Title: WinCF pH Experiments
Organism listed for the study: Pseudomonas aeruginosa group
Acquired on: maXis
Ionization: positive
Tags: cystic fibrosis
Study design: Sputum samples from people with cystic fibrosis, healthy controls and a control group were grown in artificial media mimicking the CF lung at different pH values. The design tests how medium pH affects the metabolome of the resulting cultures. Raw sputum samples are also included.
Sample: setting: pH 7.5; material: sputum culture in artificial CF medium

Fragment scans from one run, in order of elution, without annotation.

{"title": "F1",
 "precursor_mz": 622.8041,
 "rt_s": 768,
 "ions": {"587.751": 39,"522.750": 45,"509.702": 46,"508.704": 100,"307.331": 38,"212.182": 43,"139.131": 37,"124.155": 35,"112.128": 46,"101.102": 43}}

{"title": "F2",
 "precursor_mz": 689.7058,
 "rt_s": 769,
 "ions": {"689.706": 100,"687.865": 22,"687.763": 20,"686.856": 24,"686.785": 22,"549.645": 21,"547.633": 30,"494.716": 28,"239.127": 28,"181.175": 21}}

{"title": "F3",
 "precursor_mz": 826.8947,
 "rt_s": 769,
 "ions": {"538.750": 29,"537.734": 24,"536.739": 21,"522.756": 24,"381.270": 20,"325.188": 43,"321.336": 20,"307.174": 54,"263.171": 26,"184.127": 100}}

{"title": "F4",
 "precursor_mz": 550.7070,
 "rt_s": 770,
 "ions": {"550.708": 100,"521.680": 4,"509.622": 37,"508.620": 91,"462.542": 5,"311.345": 6,"282.322": 6,"270.316": 6,"225.076": 4,"97.115": 5}}

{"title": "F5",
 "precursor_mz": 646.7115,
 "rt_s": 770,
 "ions": {"644.685": 11,"643.650": 8,"628.701": 6,"282.320": 15,"265.308": 11,"264.308": 100,"262.299": 8,"252.304": 12,"147.137": 5,"124.103": 9}}

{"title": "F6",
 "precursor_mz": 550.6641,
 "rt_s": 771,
 "ions": {"550.666": 86,"534.588": 7,"510.582": 15,"509.582": 31,"508.579": 100,"492.581": 8,"312.348": 7,"270.293": 12,"254.298": 10,"124.098": 9}}

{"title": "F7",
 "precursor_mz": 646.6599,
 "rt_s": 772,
 "ions": {"646.669": 11,"644.642": 11,"643.573": 12,"628.644": 10,"536.602": 11,"282.297": 13,"265.289": 25,"264.286": 100,"252.289": 26,"136.095": 13}}

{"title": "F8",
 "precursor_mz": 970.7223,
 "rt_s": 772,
 "ions": {"970.719": 100,"522.627": 37,"508.586": 24,"494.599": 27,"492.296": 20,"467.567": 55,"466.567": 42,"438.534": 24,"407.194": 28,"351.133": 40}}

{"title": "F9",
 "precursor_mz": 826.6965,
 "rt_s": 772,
 "ions": {"808.715": 22,"646.647": 24,"522.629": 21,"381.182": 58,"325.118": 42,"307.103": 63,"279.106": 38,"264.285": 58,"263.112": 42,"184.086": 100}}

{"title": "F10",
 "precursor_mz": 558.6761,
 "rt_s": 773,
 "ions": {"558.676": 100,"556.694": 41,"525.539": 22,"513.589": 25,"510.658": 57,"496.483": 24,"301.202": 23,"259.188": 24,"187.180": 22,"124.113": 27}}

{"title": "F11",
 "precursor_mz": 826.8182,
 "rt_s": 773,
 "ions": {"808.845": 24,"628.745": 23,"382.241": 24,"381.233": 45,"325.157": 54,"321.309": 21,"307.145": 76,"265.327": 23,"264.325": 43,"184.112": 100}}

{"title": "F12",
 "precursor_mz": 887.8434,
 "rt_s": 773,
 "ions": {"887.844": 100,"884.807": 19,"883.923": 19,"589.596": 31,"522.744": 18,"494.674": 20,"466.651": 18,"381.239": 22,"283.076": 19,"184.109": 18}}

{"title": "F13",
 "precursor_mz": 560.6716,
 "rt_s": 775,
 "ions": {"560.669": 100,"558.726": 19,"557.762": 6,"557.643": 7,"521.781": 7,"516.684": 7,"343.371": 7,"242.281": 6,"227.244": 6,"165.178": 8}}

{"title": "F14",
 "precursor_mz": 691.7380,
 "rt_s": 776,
 "ions": {"691.737": 100,"689.898": 14,"689.719": 43,"579.571": 14,"577.553": 16,"537.759": 19,"227.269": 20,"224.137": 12,"158.147": 12,"94.099": 13}}

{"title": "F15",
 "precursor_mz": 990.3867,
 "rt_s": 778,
 "ions": {"560.669": 9,"508.704": 16,"495.723": 9,"494.725": 9,"483.691": 35,"482.686": 100,"481.694": 9,"480.709": 11,"480.669": 13,"132.146": 13}}

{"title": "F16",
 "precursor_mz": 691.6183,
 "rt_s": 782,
 "ions": {"691.617": 100,"689.690": 19,"689.602": 23,"688.913": 13,"688.793": 25,"658.750": 16,"579.478": 16,"578.460": 14,"549.568": 15,"184.103": 19}}

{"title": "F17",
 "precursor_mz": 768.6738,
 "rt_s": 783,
 "ions": {"629.646": 36,"628.630": 44,"627.629": 100,"494.650": 23,"341.353": 44,"297.135": 20,"279.126": 51,"184.133": 21,"184.102": 52,"164.034": 19}}

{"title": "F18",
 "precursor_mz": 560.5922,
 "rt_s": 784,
 "ions": {"560.592": 100,"558.645": 10,"523.670": 2,"432.955": 2,"419.323": 3,"416.316": 2,"345.842": 2,"335.270": 3,"287.889": 3,"139.132": 2}}

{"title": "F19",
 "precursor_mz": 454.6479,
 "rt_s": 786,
 "ions": {"452.660": 99,"306.279": 61,"279.126": 60,"267.273": 68,"210.238": 59,"193.182": 52,"167.163": 67,"101.106": 57,"97.129": 100,"67.934": 53}}

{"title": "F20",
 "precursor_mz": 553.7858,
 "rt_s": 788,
 "ions": {"551.816": 24,"550.812": 28,"550.677": 4,"510.812": 5,"510.728": 6,"509.717": 47,"508.716": 100,"495.735": 4,"464.673": 4,"425.355": 4}}

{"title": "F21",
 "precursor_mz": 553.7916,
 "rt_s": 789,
 "ions": {"551.820": 30,"550.815": 28,"510.724": 13,"509.722": 50,"508.829": 8,"508.718": 100,"429.812": 5,"281.236": 5,"213.186": 5,"152.198": 6}}

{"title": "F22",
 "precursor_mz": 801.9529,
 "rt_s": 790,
 "ions": {"801.945": 8,"784.948": 5,"782.911": 7,"659.820": 7,"620.808": 14,"602.796": 6,"522.770": 12,"185.144": 6,"184.135": 100,"125.039": 6}}

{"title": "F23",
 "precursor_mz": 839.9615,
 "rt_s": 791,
 "ions": {"839.961": 54,"780.866": 39,"657.835": 19,"656.836": 14,"579.739": 17,"577.724": 30,"494.743": 14,"208.070": 14,"184.140": 100,"101.105": 28}}

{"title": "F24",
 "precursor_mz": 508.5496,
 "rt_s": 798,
 "ions": {"508.547": 100,"461.355": 15,"364.918": 12,"311.187": 13,"196.066": 12,"184.909": 16,"182.930": 13,"125.024": 13,"109.026": 13,"95.088": 14}}

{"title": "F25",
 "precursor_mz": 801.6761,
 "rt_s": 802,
 "ions": {"734.404": 14,"621.590": 23,"620.584": 13,"602.587": 16,"282.279": 11,"264.272": 14,"252.266": 22,"184.072": 100,"111.113": 10,"55.060": 12}}

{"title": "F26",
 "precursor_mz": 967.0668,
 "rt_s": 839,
 "ions": {"923.096": 13,"922.184": 19,"922.116": 12,"922.006": 100,"916.867": 15,"900.473": 12,"776.952": 14,"711.302": 13,"607.295": 13,"175.040": 15}}
